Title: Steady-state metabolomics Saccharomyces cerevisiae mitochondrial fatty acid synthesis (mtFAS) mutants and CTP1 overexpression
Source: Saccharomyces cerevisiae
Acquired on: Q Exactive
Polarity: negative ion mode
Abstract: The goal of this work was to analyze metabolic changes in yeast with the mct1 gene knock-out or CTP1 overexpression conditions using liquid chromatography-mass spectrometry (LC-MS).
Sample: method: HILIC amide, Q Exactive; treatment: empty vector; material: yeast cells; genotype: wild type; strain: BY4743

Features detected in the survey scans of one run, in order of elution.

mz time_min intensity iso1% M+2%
105.046 5.86 1.6e7 8 -
148.052 5.86 1.4e7 10 -
133.052 5.86 1.3e7 - -
150.068 5.86 9.9e6 7 -
146.073 5.86 9.5e6 - -
136.052 5.86 9.3e6 - -
123.057 5.86 8.5e6 - -
183.068 5.86 8.4e6 - -
89.015 5.86 8.2e6 - -
173.083 5.86 7.8e6 12 -
162.068 5.86 6.9e6 - -
82.030 5.86 6.6e6 - -
185.083 5.86 6.5e6 - -
160.052 5.86 6.4e6 - -
196.063 5.86 6.0e6 11 -
95.025 5.86 5.6e6 - -
115.031 5.86 5.6e6 - -
202.074 5.86 4.6e6 - -
158.073 5.86 4.4e6 - -
174.067 5.86 4.3e6 - -
201.078 5.86 3.9e6 - -
119.062 5.86 3.8e6 - -
135.057 5.86 3.7e6 - -
134.073 5.86 3.9e6 - -
122.036 5.87 9.9e6 5 -
133.052 5.87 9.5e6 - -
81.046 5.87 3.9e6 - -
108.057 5.87 3.9e6 - -
190.018 5.90 9.7e6 - -
136.892 5.90 7.9e6 - -
289.943 5.90 3.8e6 - -
134.048 5.91 1.8e7 - -
424.247 5.91 5.3e6 23 -
396.216 5.91 3.6e6 - -
83.025 5.91 1.7e7 - -
90.010 5.91 1.2e7 - -
120.021 5.91 3.6e6 - -
190.018 5.92 8.4e6 - -
134.895 5.93 2.3e7 - -
83.025 5.93 1.5e7 - -
96.960 5.96 1.2e7 - -
82.030 5.96 4.4e6 - -
83.025 5.97 1.5e7 - -
134.895 5.98 9.6e6 - -
133.052 5.98 5.4e6 - -
318.065 5.98 9.5e6 - -
522.284 6.00 1.3e7 27 -
134.048 6.00 7.3e6 - -
134.895 6.01 1.4e7 - -
597.305 6.02 1.0e7 31 -
407.220 6.02 8.9e6 23 -
569.273 6.03 1.3e7 - -
612.316 6.03 8.9e6 29 7
496.269 6.03 8.2e6 29 4
134.895 6.04 2.1e7 - -
133.051 6.04 1.5e7 6 -
569.273 6.05 1.9e7 29 -
612.316 6.05 8.0e6 31 -
91.030 6.05 1.2e7 5 -
132.057 6.05 1.1e7 9 -
120.057 6.05 9.1e6 - -
131.037 6.05 7.7e6 7 3
171.068 6.05 7.5e6 10 -
157.052 6.05 7.3e6 8 -
90.010 6.05 6.7e6 - -
145.052 6.05 6.7e6 8 -
105.046 6.05 6.2e6 7 65
124.052 6.05 5.4e6 - -
159.068 6.05 4.8e6 - -
116.026 6.05 4.7e6 10 -
144.057 6.05 4.7e6 - -
121.052 6.05 4.1e6 - -
156.057 6.05 3.6e6 8 17
89.015 6.05 3.6e6 - -
134.895 6.06 2.1e7 - -
136.892 6.06 7.0e6 - -
83.025 6.08 6.0e6 - -
134.895 6.08 7.9e6 - -
122.025 6.08 4.7e6 7 -
569.273 6.09 1.7e7 - -
543.258 6.09 8.9e6 25 4
612.316 6.09 4.6e6 - -
134.895 6.11 6.0e6 - -
91.030 6.11 6.0e6 - -
120.057 6.11 3.7e6 - -
134.895 6.13 7.5e6 - -
122.025 6.13 5.6e6 - -
83.025 6.14 7.2e6 4 -
91.030 6.14 6.0e6 7 2
148.052 6.14 4.4e6 7 -
122.036 6.14 4.2e6 - -
134.036 6.14 4.1e6 - -
132.057 6.14 5.0e6 11 -
133.051 6.15 5.6e6 5 -
111.020 6.16 9.5e6 - -
134.895 6.19 9.6e6 - -
254.935 6.20 4.8e6 - -
83.025 6.20 3.9e6 - -
91.030 6.20 3.7e6 - -
333.009 6.22 6.4e6 - -
254.935 6.23 1.2e7 - -
487.195 6.23 4.2e6 20 4
210.945 6.23 3.6e6 - -
333.009 6.26 8.1e6 10 -
133.051 6.27 4.0e6 6 -
134.895 6.28 1.2e7 1 32
210.945 6.28 1.0e7 - -
83.025 6.30 5.4e6 - -
91.030 6.30 4.8e6 5 -
254.935 6.31 5.7e6 - -
333.009 6.31 5.6e6 12 -
155.010 6.33 2.2e7 - -
134.895 6.33 8.7e6 - -
254.935 6.34 4.2e6 - -
134.895 6.35 1.0e7 - -
111.020 6.36 2.0e7 4 3
83.025 6.36 4.9e6 3 7
98.025 6.36 3.7e6 - -
111.020 6.40 1.0e7 - -
155.010 6.40 5.4e6 - -
134.895 6.42 8.3e6 - -
111.020 6.44 6.7e6 - -
155.010 6.44 3.6e6 - -
111.020 6.48 7.2e6 4 15
155.010 6.48 3.7e6 - -
111.020 6.50 3.9e6 - -
83.025 6.51 4.2e6 - -
408.097 6.54 4.3e6 17 -
408.097 6.56 3.7e6 18 4
91.030 6.58 5.0e6 - -
132.057 6.58 3.8e6 7 -
111.020 6.58 3.6e6 - -
408.097 6.63 7.6e6 18 3
134.895 6.63 7.1e6 - -
318.028 6.63 5.6e6 14 -
134.895 6.67 5.2e6 - -
318.028 6.67 4.6e6 13 -
160.062 6.74 7.0e6 5 11
172.062 6.75 4.7e6 8 7
83.025 6.75 4.3e6 - -
147.046 6.76 1.9e7 11 -
116.051 6.76 5.4e6 8 -
103.056 6.77 7.5e6 - -
159.093 6.77 3.9e6 - -
160.062 6.78 1.6e7 7 -
74.025 6.78 5.0e6 - -
172.062 6.78 4.4e6 - -
116.036 6.78 3.9e6 - -
160.062 6.80 4.4e6 - -
219.077 6.81 5.6e6 11 -
241.007 6.82 6.3e6 - -
218.103 6.82 5.7e6 - -
134.865 6.82 5.2e6 - -
228.034 6.82 3.9e6 - -
116.036 6.84 1.8e7 - -
188.039 6.84 1.7e7 10 -
111.020 6.84 1.6e7 - -
74.025 6.84 1.3e7 - -
160.062 6.84 1.2e7 - -
116.929 6.84 9.8e6 - -
115.921 6.84 8.9e6 - -
136.892 6.84 8.9e6 - -
188.093 6.84 8.8e6 - -
157.062 6.84 8.7e6 9 4
132.868 6.84 8.6e6 - -
155.010 6.84 6.5e6 - -
75.009 6.84 5.8e6 - -
100.934 6.84 5.3e6 - -
192.067 6.84 4.4e6 - -
103.056 6.86 1.8e7 8 -
159.093 6.86 1.3e7 11 -
408.097 6.86 1.8e7 18 -
272.997 6.86 1.5e7 - -
241.008 6.86 1.4e7 - -
116.929 6.86 1.3e7 - -
317.081 6.86 1.2e7 14 -
191.083 6.86 1.1e7 10 -
136.892 6.86 1.1e7 - -
259.018 6.86 1.1e7 - -
188.093 6.86 1.1e7 - -
335.092 6.86 8.7e6 - -
115.921 6.86 8.2e6 - -
132.868 6.86 8.1e6 - -
209.049 6.86 7.6e6 - -
242.003 6.86 6.8e6 - -
217.119 6.86 6.1e6 - -
142.066 6.86 6.0e6 11 -
315.120 6.86 5.8e6 - -
332.146 6.86 5.2e6 - -
100.934 6.86 5.0e6 - -
228.034 6.86 4.9e6 - -
417.006 6.86 4.6e6 - -
336.076 6.86 4.6e6 - -
134.865 6.86 4.5e6 - -
445.128 6.86 4.4e6 19 -
261.109 6.86 4.0e6 - -
135.895 6.86 3.9e6 - -
162.044 6.86 3.8e6 - -
429.154 6.86 3.8e6 26 -
239.104 6.86 3.7e6 - -
